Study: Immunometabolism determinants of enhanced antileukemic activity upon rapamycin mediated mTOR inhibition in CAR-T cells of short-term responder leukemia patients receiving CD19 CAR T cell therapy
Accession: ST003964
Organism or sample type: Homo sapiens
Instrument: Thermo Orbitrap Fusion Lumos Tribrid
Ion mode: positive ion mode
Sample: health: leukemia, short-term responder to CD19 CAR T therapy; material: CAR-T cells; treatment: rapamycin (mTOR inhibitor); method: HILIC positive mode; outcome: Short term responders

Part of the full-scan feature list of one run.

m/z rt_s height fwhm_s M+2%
392.0342 735 1.4e6 11 -
122.0812 735 4.9e5 47 -
717.1142 735 3.3e5 6 -
106.0863 735 8.1e5 6 -
125.1074 735 6.7e5 29 -
695.1326 735 4.5e5 6 -
427.0438 735 4.0e5 11 -
333.0865 735 2.9e5 12 -
542.0655 735 2.6e5 6 -
490.0103 735 1.4e5 11 -
81.0447 736 4.9e5 8 -
216.9849 736 3.4e5 10 -
95.0604 736 2.4e5 62 -
564.0474 736 1.2e5 5 -
266.0885 736 1.2e5 11 -
173.0210 736 4.1e5 8 -
348.0509 736 2.0e5 7 -
355.0691 736 1.2e5 19 -
102.1277 738 6.5e5 5 -
247.0939 738 3.2e5 15 -
74.0964 739 1.4e6 42 -
294.0059 739 1.9e5 20 -
202.9942 739 3.0e5 195 -
369.0069 740 4.8e5 7 -
289.9808 740 3.7e5 63 44
97.0284 740 2.9e5 5 -
202.0001 740 2.4e5 44 -
218.9843 741 1.9e5 17 -
347.0252 741 9.5e5 9 -
124.0869 741 4.9e5 16 -
175.0013 741 3.0e5 177 -
255.0646 741 1.9e5 4 -
83.0604 742 1.2e6 7 -
364.0653 742 6.2e5 9 -
574.0942 742 1.9e5 4 -
533.0701 742 1.8e5 5 -
268.0106 742 1.4e5 6 -
386.0472 742 1.2e5 9 -
472.0962 743 4.5e5 5 -
264.0014 743 3.1e5 6 -
